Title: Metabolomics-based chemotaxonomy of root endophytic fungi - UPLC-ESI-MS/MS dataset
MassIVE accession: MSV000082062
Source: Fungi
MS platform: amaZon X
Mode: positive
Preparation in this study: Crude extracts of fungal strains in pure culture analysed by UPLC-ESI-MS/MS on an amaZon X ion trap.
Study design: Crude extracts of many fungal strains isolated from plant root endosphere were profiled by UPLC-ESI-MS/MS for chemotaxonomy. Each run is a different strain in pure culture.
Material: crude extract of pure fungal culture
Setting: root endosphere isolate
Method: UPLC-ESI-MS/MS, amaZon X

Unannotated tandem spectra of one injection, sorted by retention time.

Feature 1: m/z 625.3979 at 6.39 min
# m/z rel_int
364.0407 6
460.1468 6
461.2247 4
462.1699 12
488.1157 100
489.1052 27
490.1273 5

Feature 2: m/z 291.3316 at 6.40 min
# m/z rel_int
123.0620 29
151.0674 5
163.0399 4
167.0203 12
169.0768 15
177.0274 6
180.9836 9
189.0431 8
192.9848 38
194.9569 42
203.1279 6
205.0355 15
207.0081 4
213.0455 23
220.9960 5
227.0403 16
229.1024 6
231.1003 17
245.0745 11
247.1125 6
249.0598 5
255.0968 27
256.0563 4
271.0641 6
273.0504 100
274.0044 9

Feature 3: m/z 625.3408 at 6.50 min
# m/z rel_int
338.0363 5
351.0363 5
364.0802 5
460.1842 9
461.1791 7
462.2105 13
463.1489 5
487.1268 9
488.1166 100
489.1057 26
490.0665 5
606.1327 9
607.1100 5

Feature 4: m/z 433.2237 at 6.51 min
# m/z rel_int
221.0100 9
313.0548 100
314.0524 16
320.0709 4
361.0763 20
389.0886 16
392.0339 7
414.2027 10
415.0323 76
416.0139 22
417.0214 6

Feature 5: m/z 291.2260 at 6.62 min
# m/z rel_int
123.1195 49
141.0977 5
151.0056 8
163.0536 5
167.0219 20
169.0661 14
181.0489 5
189.0508 6
192.9977 59
194.0325 5
195.0176 46
196.0415 4
205.0088 11
213.0822 20
221.0004 14
227.1040 13
229.0751 9
231.0636 15
245.0829 14
249.0969 7
255.0551 18
273.0473 100
274.0396 9

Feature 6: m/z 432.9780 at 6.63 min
# m/z rel_int
142.9991 6
191.1293 6
221.0869 12
291.0588 7
303.1365 5
313.0516 100
314.1386 17
357.1685 7
361.2084 17
371.0964 8
372.0291 5
386.2217 5
387.1199 17
389.0715 23
389.9890 5
391.0731 7
395.0977 7
401.1354 10
404.0462 7
407.9695 89
408.9268 80
409.4211 62
409.7865 57
410.1126 59
410.4290 35
410.9105 41
411.3374 40
411.9588 14
412.3756 18
412.8408 16
413.1736 20
414.0815 40
415.0562 96
416.0355 26
424.9878 10
430.8916 6

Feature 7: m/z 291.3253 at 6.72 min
# m/z rel_int
123.0919 52
150.9995 8
167.0161 19
169.0179 15
177.0127 5
181.0180 6
189.0529 9
192.9892 77
193.9665 5
194.9821 36
195.9483 5
199.0055 4
204.9959 7
213.0733 19
220.9331 9
227.0496 10
229.0875 5
231.0414 16
245.0444 12
249.0774 10
255.0541 14
273.0722 100
274.0992 11

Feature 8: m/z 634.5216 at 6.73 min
# m/z rel_int
437.9585 42
438.9679 8
439.9979 4
518.1019 4
535.1035 5
536.0228 100
537.0098 32
538.0608 6
591.1161 10
598.1176 5
599.0364 5
617.0839 18
618.0414 4

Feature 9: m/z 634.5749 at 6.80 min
# m/z rel_int
291.0267 10
293.1792 5
311.2233 11
341.0117 7
398.2582 4
437.9621 51
438.9855 17
442.2054 6
517.2271 6
518.0164 5
536.0264 100
537.0237 28
537.9751 5
561.2024 5
573.1071 4
591.1615 8
600.2444 7
615.1893 9
616.2026 13
617.0749 13
618.1722 24

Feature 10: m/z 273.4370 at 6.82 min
# m/z rel_int
105.0458 5
179.0103 12
188.9675 9
190.9286 5
193.0118 100
193.9729 5
199.0340 10
201.0594 5
203.0994 12
204.9726 61
205.8970 7
213.0703 10
215.9708 6
227.0181 21
228.0362 4
229.1283 8
231.0372 14
232.1050 6
243.0480 7
245.0629 50
254.0434 5
255.0574 34

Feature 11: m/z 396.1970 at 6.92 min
# m/z rel_int
121.0528 6
126.1278 5
133.0406 8
166.9876 17
171.0218 6
173.1037 16
175.1020 9
179.0842 11
191.1816 6
195.1495 24
212.0841 6
212.9863 12
225.0274 5
241.1195 7
260.3033 8
268.2407 8
301.1469 7
303.1468 5
319.0530 5
323.1272 7
324.2275 9
348.9866 11
352.1379 5
353.2092 5
360.1333 5
363.1013 5
364.2091 5
366.2432 17
367.1886 20
377.1367 16
378.2041 21
379.2578 10
380.1810 27
381.2341 100
382.1741 14
394.2571 12

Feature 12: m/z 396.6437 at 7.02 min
# m/z rel_int
157.0827 11
171.0915 16
176.0847 12
187.1297 8
211.1943 12
220.0841 36
253.1424 11
258.1476 16
267.0532 9
267.9549 8
271.0818 15
275.2406 10
277.1877 19
293.0737 15
299.1151 8
304.1057 21
305.0555 8
327.3197 24
335.1413 16
337.0980 15
338.1154 11
349.1221 15
350.0778 22
351.1874 17
352.0201 14
352.9592 12
359.3701 8
369.0623 10
374.9211 8
377.0478 79
378.1566 54
379.1641 100
380.0456 13
381.2932 15
382.3134 22
387.1356 13

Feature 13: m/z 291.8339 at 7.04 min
# m/z rel_int
123.0735 46
151.0870 7
163.0592 5
166.9851 6
169.0283 13
181.0009 5
189.0105 6
193.0107 56
195.0003 43
199.0446 5
203.0488 5
205.0244 15
213.0253 20
220.9956 8
227.0446 9
231.0684 10
245.1015 10
246.0827 5
249.0752 8
255.0919 13
273.0636 100
274.0866 18

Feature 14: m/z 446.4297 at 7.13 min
# m/z rel_int
263.1257 6
271.1982 5
281.1716 8
345.2080 5
400.1951 10
401.2666 5
410.1873 20
411.2289 7
428.2410 100
429.2541 32

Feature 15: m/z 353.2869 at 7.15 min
# m/z rel_int
102.0765 12
123.1051 10
149.0219 10
150.9697 11
155.0529 9
159.1109 10
169.0273 10
191.0629 16
213.1103 16
221.2281 9
230.0605 14
235.0674 15
259.1202 11
264.2029 17
265.1720 13
267.0086 9
273.0143 17
279.1697 8
289.2040 10
291.0030 16
292.1835 9
293.1682 31
299.0844 10
303.9906 10
306.0891 11
315.1223 11
317.1021 26
329.8334 11
331.7646 9
333.1155 95
333.2412 15
334.0733 100
335.1669 86
335.3173 10
336.0867 30
338.2094 17

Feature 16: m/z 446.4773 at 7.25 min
# m/z rel_int
131.1191 4
263.1020 8
271.2189 6
281.1557 8
292.1258 5
315.0923 5
318.0515 5
345.1542 11
346.0425 7
367.1938 4
373.1360 7
385.0679 8
386.1267 11
387.0331 5
399.2242 6
400.1414 4
401.2997 5
404.2238 4
409.2086 9
410.1962 25
411.2341 8
418.3257 6
424.1600 4
427.2566 31
428.2392 100
429.2047 38

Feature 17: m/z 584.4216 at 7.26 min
# m/z rel_int
398.2880 6
408.1843 4
426.2356 53
427.1962 20
428.2002 5
444.2051 100
445.1771 27
462.2445 48
463.2260 7
522.2054 5
548.1933 21
549.1373 7
566.1856 87
567.1761 26
568.0508 4
568.2712 4

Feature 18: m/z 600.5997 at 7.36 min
# m/z rel_int
424.2783 5
442.2151 11
443.2323 5
460.2750 16
478.2636 12
564.2017 26
565.2108 10
566.1855 4
582.1761 100
583.1450 39
584.1704 8

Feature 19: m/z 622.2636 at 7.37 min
# m/z rel_int
391.1324 6
410.1649 6
448.0816 8
467.2084 4
470.2458 8
482.2188 100
483.2538 27
484.1843 6
488.2208 5
500.2157 80
501.2628 26
513.1979 5
514.1356 12
516.1824 4
531.1093 5
532.1188 4
558.1488 7
589.1656 12
604.1736 62
605.1898 16
606.2105 6

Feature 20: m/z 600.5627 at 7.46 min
# m/z rel_int
424.1946 7
442.2434 11
460.1937 13
478.2305 9
564.1692 26
565.1654 10
582.1769 100
583.1507 34
584.1726 9

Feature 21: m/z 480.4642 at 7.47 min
# m/z rel_int
398.1429 4
401.2226 6
426.2666 11
444.2641 46
445.2829 14
461.2729 7
462.2094 100
463.2127 29
464.1796 5

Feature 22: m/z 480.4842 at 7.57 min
# m/z rel_int
378.1324 4
398.2403 5
416.2322 6
419.2001 5
426.2227 10
427.2233 4
444.2651 35
445.2713 14
462.2600 100
463.2480 28
464.2392 4

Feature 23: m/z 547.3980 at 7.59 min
# m/z rel_int
300.0074 5
359.9803 20
361.0198 5
361.9481 8
367.2270 13
383.1317 4
385.2236 100
386.2419 32
420.0313 70
421.0714 8
422.0146 22
435.0727 34
436.0005 7
437.1354 5
502.0822 4
528.2274 5
529.2046 4
530.2623 8

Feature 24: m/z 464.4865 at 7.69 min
# m/z rel_int
400.3167 5
410.2489 15
411.2226 9
428.1993 55
429.2017 17
446.2435 100
447.2417 29

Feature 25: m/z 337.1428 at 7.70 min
# m/z rel_int
122.9908 7
144.9592 9
145.9751 8
151.0313 7
190.7784 11
198.2377 8
200.9595 5
208.0849 8
213.0707 6
218.9352 9
219.1065 7
223.0214 14
243.1152 7
244.0530 7
254.0530 6
263.1110 12
266.0377 11
273.1256 9
280.1245 12
282.1782 10
284.1779 8
289.1768 8
290.9986 42
291.1497 10
293.1399 6
294.1369 11
294.9800 15
299.2599 8
300.0308 8
308.1575 18
309.1395 7
317.1821 76
318.1755 22
319.1700 100
320.1378 12
325.9762 6

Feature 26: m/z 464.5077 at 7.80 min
# m/z rel_int
250.2486 7
263.1512 6
268.1107 4
400.2258 6
410.2142 18
411.2076 7
428.2071 57
429.2459 21
430.1878 4
445.2916 8
446.2480 100
447.2027 32
448.2513 8

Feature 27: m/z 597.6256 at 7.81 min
# m/z rel_int
425.1815 5
442.2376 26
443.1613 8
460.2377 27
461.2260 12
478.2366 17
502.1594 4
519.2114 7
521.1755 5
561.2589 40
562.1942 17
563.2098 5
579.2363 100
580.1908 47
581.1885 13

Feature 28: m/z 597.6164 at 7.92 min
# m/z rel_int
307.0856 5
351.0837 5
413.1671 17
414.0533 6
424.0473 6
424.2400 7
428.1878 6
442.2277 38
443.3012 13
444.1677 6
460.2303 68
461.2398 20
462.2134 10
477.1261 9
478.2339 94
479.2731 22
480.3128 7
496.1540 6
501.2060 5
522.1093 6
534.1967 9
535.2646 8
536.1908 7
537.1624 10
552.1558 6
553.1976 6
561.1603 39
561.3826 7
562.1770 26
563.1230 29
578.2340 32
578.6429 5
579.1826 100
580.1757 59
581.1174 49
586.5857 5

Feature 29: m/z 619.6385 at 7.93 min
# m/z rel_int
384.2176 21
426.2769 15
437.0723 12
442.2534 12
454.1908 20
471.1487 13
472.1757 12
482.2257 56
483.2000 42
499.2029 28
500.2216 58
501.1971 21
520.9188 14
525.1643 11
527.2372 39
528.1624 18
545.1965 10
556.2479 14
557.1707 10
563.2125 11
572.0854 100
572.2225 17
573.0894 49
574.1809 42
575.3093 12
582.1508 13
583.1345 16
584.1723 24
586.3335 23
587.1068 13
590.0487 23
591.0773 16
600.1553 88
601.2032 95
602.1773 84
603.1835 22

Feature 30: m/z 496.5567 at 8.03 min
# m/z rel_int
256.0785 6
287.1068 4
396.1801 5
414.2805 7
424.2127 11
425.2105 6
442.2037 31
443.1901 11
460.2460 64
461.2080 25
478.2411 100
479.2158 25
480.1928 6

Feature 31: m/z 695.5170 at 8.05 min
# m/z rel_int
295.1281 4
366.1119 8
412.1238 18
413.2098 6
509.1784 100
510.2339 20
651.1953 23
652.2285 13
677.2166 14
678.3381 7

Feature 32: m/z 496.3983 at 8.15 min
# m/z rel_int
189.1541 6
240.1005 5
333.1726 6
352.0630 5
369.2797 9
387.2273 16
393.1585 5
399.2281 6
405.0455 8
417.2207 6
419.1603 11
424.1686 5
425.2513 6
427.1921 20
428.1778 5
432.1976 6
433.2977 6
442.2293 37
443.1654 8
444.1916 9
445.2441 73
446.2672 17
449.9485 5
450.2142 8
451.2761 6
459.1233 11
460.2231 64
461.2239 18
462.2348 9
463.2103 61
464.2341 16
475.9767 5
477.2348 38
478.2425 100
479.2090 52
480.2032 14

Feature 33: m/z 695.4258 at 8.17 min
# m/z rel_int
313.1578 10
366.1380 12
399.1080 9
406.1595 11
412.1811 13
465.2209 18
470.2027 9
500.2106 19
509.2397 100
510.1995 23
543.2157 44
572.3593 9
607.2503 9
613.1994 10
619.4709 11
633.1604 16
634.2465 14
635.1534 9
636.6716 9
642.4686 8
648.0965 19
649.1603 10
649.9896 12
651.2621 33
652.2874 12
659.2272 8
660.2505 11
661.1737 11
675.1093 11
675.3583 18
676.2188 83
677.2307 45
678.2083 29
678.3727 9
679.2561 17
686.8029 9

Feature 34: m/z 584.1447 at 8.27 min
# m/z rel_int
293.1839 6
409.2339 4
410.2671 7
428.2018 22
429.2174 5
446.2259 7
460.2247 9
462.2748 6
467.9690 5
478.2234 6
483.2890 4
486.2555 5
493.1960 5
503.2566 13
504.2442 7
518.1353 5
520.1769 8
521.2903 8
523.2031 5
524.2520 5
534.0857 4
546.1779 7
547.2598 13
548.2366 20
549.2914 10
552.2079 9
553.2150 6
564.1871 21
564.4857 4
565.2271 100
566.2416 60
567.2144 42

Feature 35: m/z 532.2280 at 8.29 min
# m/z rel_int
171.1583 10
199.0871 11
240.0903 11
267.1116 10
268.1467 17
286.1482 34
287.1907 9
298.1079 9
310.1799 11
311.1868 14
339.1245 14
357.1754 28
385.0598 14
385.2498 21
386.2579 11
395.1676 16
409.2675 25
438.2153 17
440.2859 12
452.2654 9
456.2579 59
457.2380 10
461.2804 16
466.2119 10
470.3304 19
471.3229 12
483.2661 12
484.2776 21
494.2574 11
496.1537 10
512.3395 13
515.2360 12
516.2335 11
517.7994 100
518.2751 39
522.7360 22

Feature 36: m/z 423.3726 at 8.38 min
# m/z rel_int
195.0496 17
196.9907 7
213.1155 7
223.0760 38
232.9904 8
253.1780 9
257.8656 8
267.2631 16
277.1971 15
282.8968 8
295.0824 100
296.0155 12
297.2097 9
300.2487 11
304.1152 8
309.1704 8
337.1162 8
348.0685 11
351.0620 56
352.1841 11
353.2727 12
363.0214 7
369.0699 89
370.0684 7
372.4282 10
385.1887 7
388.0725 14
389.6601 11
394.3439 7
396.2189 11
403.2200 16
404.2169 27
405.2445 21
406.3149 12
407.1468 11
421.7408 8

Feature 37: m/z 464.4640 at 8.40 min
# m/z rel_int
225.0857 4
252.1755 4
254.0952 4
264.1101 12
268.1698 5
278.0945 4
296.1078 4
325.1801 6
327.2184 12
328.1324 5
336.2920 4
364.1261 8
384.0825 4
400.2224 13
401.2540 5
402.1595 5
410.2583 18
418.2324 4
427.2624 4
428.1884 59
429.2849 16
430.1734 4
445.2340 21
446.2409 100
447.2421 36
448.2124 7

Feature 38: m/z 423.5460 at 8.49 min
# m/z rel_int
195.0181 64
217.1468 32
237.0261 21
251.1240 100
275.1154 33
282.1014 31
295.0954 34
305.1442 42
311.0858 19
313.0307 26
315.9402 21
324.3364 18
326.9905 23
331.1500 18
332.1493 24
333.2635 31
334.1396 45
335.2363 28
340.9281 18
348.3677 17
350.0906 29
351.2031 24
352.0549 20
365.1931 22
367.1782 42
368.3343 47
379.1435 21
392.1155 19
393.9287 17
396.9601 33
400.4286 34
402.4658 36
404.1934 37
405.2656 42
406.2569 54
407.2171 73

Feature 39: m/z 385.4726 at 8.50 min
# m/z rel_int
147.0600 13
149.1357 8
163.1066 6
173.1279 8
185.1600 11
199.0994 8
201.0761 9
203.1401 15
213.1038 25
215.2186 14
217.1109 7
227.1051 12
229.1496 9
231.0744 38
235.0760 6
239.1862 7
241.1088 7
249.1578 10
251.1392 6
267.1129 10
269.1906 7
271.1800 16
283.1676 8
285.2391 7
289.1183 6
291.2235 17
307.1421 8
309.2206 6
321.1676 11
337.2408 13
339.1729 21
349.2390 65
350.1699 10
367.1922 100
368.2379 24
369.1936 11

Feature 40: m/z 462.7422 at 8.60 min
# m/z rel_int
398.3315 7
426.2602 23
427.2919 7
444.2459 100
445.2293 34
446.2139 7
